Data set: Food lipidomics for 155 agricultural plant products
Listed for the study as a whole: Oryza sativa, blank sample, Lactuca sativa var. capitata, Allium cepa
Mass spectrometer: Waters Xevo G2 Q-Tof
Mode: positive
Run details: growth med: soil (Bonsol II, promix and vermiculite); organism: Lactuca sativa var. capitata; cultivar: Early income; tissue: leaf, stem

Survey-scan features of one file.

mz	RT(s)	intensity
697.472	596	3.9e2
125.105	596	3.2e2
171.132	596	4.2e2
949.677	596	3.2e2
958.868	596	7.9e2
959.884	596	6.8e2
128.109	596	3.4e2
1505.394	596	3.2e2
713.494	597	5.9e2
899.837	597	5.4e2
125.111	597	3.7e2
716.528	597	4.6e2
959.904	597	4.0e2
129.103	598	5.9e2
397.385	598	5.5e2
425.799	598	4.7e2
782.561	598	5.4e2
156.112	598	3.3e2
695.455	598	4.4e2
758.575	598	5.1e2
118.086	599	3.5e2
170.124	599	5.9e2
872.575	599	4.4e2
899.872	599	3.0e2
536.449	599	6.8e2
860.832	599	3.8e2
188.959	600	9.1e2
691.514	600	3.9e2
279.155	600	3.8e2
1498.456	600	3.2e2
884.849	600	9.6e2
712.471	600	6.1e2
899.847	600	3.5e2
784.585	600	3.2e2
846.796	600	3.4e2
149.024	600	7.3e2
958.875	600	6.6e2
125.107	600	5.0e2
782.580	600	4.5e2
409.382	600	4.3e2
859.827	601	8.1e2
147.930	601	6.8e2
1502.383	601	4.7e2
871.571	601	1.3e3
190.958	601	8.3e2
1499.476	601	4.3e2
241.201	601	4.1e2
546.513	601	3.7e2
695.470	601	3.5e2
907.533	601	3.1e2
886.860	601	4.0e2
545.496	601	3.0e2
858.810	601	1.2e3
893.543	601	6.4e2
392.285	601	5.1e2
713.476	601	4.8e2
758.565	601	4.7e2
782.555	601	3.7e2
715.517	602	6.8e2
688.477	602	6.6e2
536.439	602	1.5e3
688.492	602	6.6e2
894.542	602	5.9e2
847.807	602	3.7e2
279.159	602	3.5e2
873.592	602	4.6e2
691.706	602	3.8e2
1499.416	603	5.2e2
910.842	603	3.8e2
170.131	603	9.6e2
872.571	603	7.9e2
885.842	603	5.6e2
1149.870	603	6.3e2
1060.007	603	1.3e3
692.512	603	5.7e2
1059.966	604	1.1e3
575.495	604	5.1e2
545.510	604	5.3e2
713.490	604	4.8e2
1060.989	604	7.0e2
717.453	604	3.0e2
714.505	604	1.2e3
758.570	604	7.5e2
690.496	605	8.6e2
712.496	605	6.0e2
392.295	605	3.5e2
114.094	605	3.4e2
1428.951	605	3.2e2
715.485	605	3.4e2
1061.041	605	3.2e2
716.495	605	3.1e2
984.895	606	1.0e3
911.833	606	5.6e2
1148.871	606	4.6e2
147.933	606	7.6e2
169.130	606	7.5e2
872.583	606	6.9e2
1150.862	606	4.1e2
125.108	606	3.0e2
167.035	606	4.6e2
716.529	606	3.4e2
183.151	606	3.1e2
893.526	606	6.3e2
691.507	606	6.0e2
695.474	606	4.3e2
170.127	607	8.9e2
958.870	607	4.4e2
910.842	607	4.4e2
155.119	607	4.0e2
128.108	607	3.4e2
188.956	607	9.1e2
392.284	607	6.3e2
713.500	607	5.8e2
691.523	607	3.0e2
871.580	607	1.0e3
782.569	607	3.5e2
716.511	607	3.3e2
1149.856	607	3.2e2
149.931	608	9.8e2
985.907	608	4.3e2
190.961	608	8.4e2
695.463	608	5.8e2
712.480	608	5.4e2
129.105	608	3.5e2
425.807	608	3.2e2
279.157	608	4.3e2
884.845	608	8.2e2
758.564	609	5.9e2
171.151	609	4.6e2
391.293	609	6.9e2
1048.903	609	5.9e2
207.160	609	3.3e2
712.498	609	1.2e3
575.506	609	3.8e2
690.507	610	1.4e3
758.577	610	5.3e2
688.486	610	4.6e2
537.446	610	3.8e2
714.474	610	3.8e2
714.506	610	9.5e2
147.933	610	8.8e2
1049.931	610	6.1e2
715.497	610	4.6e2
576.502	610	4.3e2
536.434	610	8.6e2
1050.912	610	4.3e2
391.285	611	1.6e3
716.513	611	5.1e2
697.480	611	3.3e2
1576.407	611	5.4e2
129.105	611	4.0e2
715.512	611	3.7e2
976.908	611	3.0e2
149.929	611	1.1e3
690.501	611	1.2e3
241.204	611	3.9e2
886.833	611	3.5e2
714.492	612	7.9e2
908.862	612	3.0e2
391.279	612	1.2e3
782.567	612	4.5e2
170.129	612	1.3e3
893.537	612	6.1e2
151.125	612	3.9e2
576.506	612	3.4e2
537.438	612	6.4e2
758.556	612	3.8e2
1089.944	612	3.2e2
717.521	612	3.1e2
716.526	613	3.0e2
1049.909	613	1.0e3
171.153	613	4.4e2
691.509	613	4.1e2
241.200	613	6.4e2
158.151	613	3.8e2
171.142	613	3.5e2
199.169	613	3.0e2
976.898	614	4.6e2
908.842	614	3.4e2
894.543	614	4.9e2
392.291	614	4.4e2
1090.946	614	4.3e2
139.124	614	3.4e2
715.489	614	3.3e2
688.491	614	6.1e2
1579.407	614	6.0e2
183.154	614	3.1e2
893.528	615	4.4e2
536.446	615	5.1e2
1580.431	615	3.0e2
170.136	615	7.6e2
673.481	615	3.9e2
207.156	615	3.5e2
714.503	615	9.2e2
695.459	615	5.6e2
537.446	615	5.0e2
1322.219	615	4.3e2
169.137	616	4.7e2
716.519	616	4.2e2
167.034	616	4.1e2
